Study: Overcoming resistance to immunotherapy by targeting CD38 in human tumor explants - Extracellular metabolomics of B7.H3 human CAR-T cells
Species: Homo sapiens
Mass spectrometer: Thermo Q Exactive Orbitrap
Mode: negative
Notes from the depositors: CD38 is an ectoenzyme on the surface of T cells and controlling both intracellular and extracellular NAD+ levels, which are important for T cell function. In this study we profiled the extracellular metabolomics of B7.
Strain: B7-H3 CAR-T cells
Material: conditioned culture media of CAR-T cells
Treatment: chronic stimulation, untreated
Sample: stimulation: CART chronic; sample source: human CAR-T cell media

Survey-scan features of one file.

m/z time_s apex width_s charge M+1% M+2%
874.050 1067 1.4e6 18 - - -
684.109 1067 1.2e6 15 - - -
810.074 1067 8.4e5 18 - - -
237.932 1067 6.6e5 25 - - -
83.725 1067 5.2e5 27 - - -
899.211 1067 5.1e5 9 - - -
93.861 1067 4.9e5 23 - - -
72.534 1067 3.1e5 16 - - -
508.834 1068 2.1e6 25 - - -
228.943 1068 2.0e6 33 - - -
228.922 1068 1.7e6 31 - - -
420.864 1068 1.4e6 27 - - -
334.879 1068 1.2e6 23 - - -
270.942 1068 1.2e6 26 - - -
527.328 1068 1.2e6 24 - - -
356.904 1068 1.1e6 27 - - -
369.385 1068 1.1e6 8 - - -
643.797 1068 1.0e6 24 - - -
886.728 1068 9.9e5 21 - - -
909.369 1068 9.8e5 19 - - -
294.886 1068 9.7e5 31 - - -
727.781 1068 6.9e5 22 - - -
485.853 1068 6.3e5 7 - - -
91.739 1068 4.8e5 29 - - -
580.312 1069 3.0e6 21 2 56 -
189.942 1069 1.9e6 32 - - -
156.955 1069 1.8e6 24 - - -
655.290 1069 1.3e6 23 - - -
833.744 1069 7.8e5 24 - - -
795.415 1069 6.6e5 21 - - -
939.704 1069 6.4e5 9 - - -
769.775 1069 4.6e5 13 - - -
362.891 1070 1.6e6 30 - - -
697.107 1070 1.6e6 6 - - -
416.899 1070 1.1e6 26 - - -
454.852 1070 1.1e6 26 - - -
314.918 1070 8.4e5 29 - - -
114.056 1070 6.7e5 13 - - -
360.892 1070 6.4e5 21 - - -
182.923 1070 4.1e5 5 - - -
204.970 1071 1.2e6 34 - - -
123.971 1071 9.2e5 34 - - -
349.389 1071 6.5e5 22 - - -
230.947 1071 5.9e5 13 - - -
145.979 1071 5.4e5 29 - - -
100.982 1071 4.3e5 26 - - -
162.953 1073 1.8e6 14 - - -
167.960 1073 1.0e6 36 - - -
634.296 1073 4.6e5 9 - - -
187.955 1073 2.9e5 8 - - -
376.906 1074 1.2e6 29 - - -
808.061 1074 1.0e6 9 - - -
162.969 1074 8.8e5 18 - - -
865.374 1074 6.2e5 9 - - -
188.930 1074 5.4e5 14 - - -
180.970 1074 5.1e5 14 - - -
162.967 1075 1.9e6 23 - - -
794.730 1075 8.7e5 9 - - -
372.893 1075 5.1e5 10 - - -
428.850 1075 3.6e5 9 - - -
122.962 1075 3.4e5 10 - - -
830.051 1076 1.1e6 7 - - -
759.410 1076 1.0e6 7 - - -
534.814 1076 9.5e5 9 - - -
843.385 1076 8.8e5 7 - - -
724.087 1076 6.9e5 9 - - -
757.750 1076 3.6e5 5 - - -
832.713 1077 2.1e6 8 - - -
852.713 1077 1.4e6 11 - - -
885.696 1077 1.3e6 10 - - -
737.417 1077 9.8e5 5 - - -
958.677 1077 9.4e5 10 - - -
662.775 1077 9.1e5 9 - - -
674.270 1077 8.8e5 7 2 106 -
694.265 1077 8.6e5 10 2 75 -
568.303 1077 7.5e5 6 2 82 -
821.724 1077 7.1e5 6 - - -
991.660 1077 6.6e5 7 - - -
900.695 1077 6.3e5 6 - - -
780.235 1077 5.8e5 8 2 86 -
948.667 1077 4.6e5 6 - - -
187.960 1077 3.7e5 10 - - -
939.181 1077 3.7e5 5 - - -
746.745 1078 2.9e6 9 1 23 -
461.836 1078 2.8e6 8 1 16 -
779.732 1078 2.7e6 8 1 19 -
799.728 1078 2.6e6 9 1 22 -
409.356 1078 1.8e6 9 - - -
938.678 1078 1.3e6 7 - - -
905.692 1078 1.3e6 8 - - -
924.683 1078 1.1e6 7 - - -
688.766 1078 1.0e6 8 - - -
641.282 1078 9.2e5 6 2 90 -
621.286 1078 7.5e5 10 2 120 -
747.247 1078 6.2e5 7 2 107 -
715.758 1078 5.4e5 9 - - -
514.818 1078 5.4e5 7 - - -
163.017 1078 3.1e5 10 - - -
587.797 1080 2.5e6 9 - - -
701.750 1080 2.2e6 8 1 23 -
342.883 1080 1.9e6 9 - - -
754.733 1080 1.6e6 7 1 26 -
787.719 1080 1.5e6 7 1 34 -
376.370 1080 1.1e6 9 - - -
893.684 1080 9.2e5 5 - - -
302.890 1080 9.2e5 13 - - -
860.699 1080 8.9e5 7 - - -
768.742 1080 7.9e5 8 - - -
774.730 1080 7.0e5 6 - - -
818.718 1080 6.2e5 5 - - -
913.680 1080 5.1e5 6 - - -
712.754 1080 5.1e5 8 - - -
868.686 1080 4.9e5 7 - - -
609.793 1080 3.4e5 9 - - -
681.755 1081 2.8e6 7 1 31 -
648.767 1081 2.0e6 7 1 27 -
668.763 1081 1.7e6 8 - - -
500.823 1081 1.6e6 11 - - -
595.784 1081 1.6e6 7 - - -
689.742 1081 1.4e6 8 1 31 -
807.715 1081 1.3e6 6 - - -
356.374 1081 1.2e6 9 - - -
670.762 1081 9.0e5 7 - - -
294.920 1081 8.8e5 5 - - -
880.694 1081 6.2e5 8 - - -
542.801 1081 5.4e5 9 - - -
848.691 1081 4.9e5 6 - - -
708.757 1081 4.8e5 7 - - -
682.256 1081 4.6e5 7 - - -
702.253 1081 4.2e5 6 2 116 -
554.812 1081 4.0e5 10 - - -
735.238 1081 3.9e5 5 - - -
394.860 1081 3.8e5 10 - - -
384.357 1081 3.6e5 9 - - -
588.299 1081 3.5e5 5 - - -
856.677 1082 2.9e6 7 - - -
750.712 1082 2.8e6 8 1 18 13
636.758 1082 2.2e6 7 - - -
469.823 1082 2.0e6 7 1 28 -
962.641 1082 1.9e6 8 - - -
575.788 1082 1.7e6 8 - - -
656.754 1082 1.3e6 8 1 34 -
709.737 1082 1.2e6 7 1 40 -
684.739 1082 1.1e6 8 - - -
795.706 1082 1.0e6 6 - - -
603.771 1082 9.9e5 8 1 37 -
762.721 1082 9.5e5 7 1 31 -
815.703 1082 8.0e5 6 - - -
364.361 1082 5.9e5 9 - - -
896.669 1082 4.5e5 6 - - -
858.676 1082 4.4e5 8 - - -
940.658 1082 3.7e5 5 - - -
372.877 1082 3.4e5 11 - - -
328.888 1083 1.7e6 14 - - -
583.775 1083 1.2e6 7 - - -
697.728 1083 1.2e6 7 1 32 -
742.722 1083 1.1e6 6 - - -
717.725 1083 9.4e5 7 - - -
417.343 1083 8.2e5 8 - - -
686.737 1083 7.3e5 7 - - -
770.708 1083 7.2e5 7 - - -
803.694 1083 4.6e5 5 - - -
550.788 1083 3.9e5 8 - - -
359.870 1083 3.3e5 5 - - -
477.810 1084 1.4e6 9 1 32 -
516.797 1084 1.3e6 11 - - -
591.762 1084 1.2e6 7 1 39 -
611.760 1084 9.8e5 7 1 44 -
705.716 1084 9.0e5 6 - - -
664.741 1084 8.7e5 6 1 46 -
978.614 1084 7.8e5 9 - - -
725.710 1084 5.9e5 5 - - -
672.728 1084 5.8e5 7 1 45 -
218.926 1084 5.4e5 13 - - -
778.695 1084 5.3e5 5 - - -
286.896 1084 5.0e5 11 - - -
714.702 1084 4.9e5 3 - - -
272.900 1084 4.7e5 11 - - -
312.893 1084 3.6e5 11 - - -
790.704 1084 3.6e5 8 - - -
980.614 1084 3.5e5 6 - - -
262.916 1084 3.1e5 11 - - -
874.649 1084 2.9e5 8 - - -
811.679 1084 2.8e5 5 - - -
660.719 1085 2.6e6 9 1 13 20
371.846 1085 2.2e6 10 1 30 -
288.895 1085 2.1e6 14 - - -
594.746 1085 2.1e6 10 - - -
391.842 1085 2.0e6 8 1 20 -
222.923 1085 1.7e6 16 - - -
766.686 1085 1.7e6 8 1 26 23
872.650 1085 1.6e6 8 - - -
485.797 1085 1.3e6 8 1 32 -
700.713 1085 1.1e6 8 - - -
652.732 1085 9.7e5 8 1 37 -
888.623 1085 8.6e5 9 - - -
619.747 1085 8.1e5 7 1 35 -
493.784 1085 7.9e5 10 1 50 -
599.748 1085 6.9e5 8 1 62 -
596.744 1085 6.5e5 9 - - -
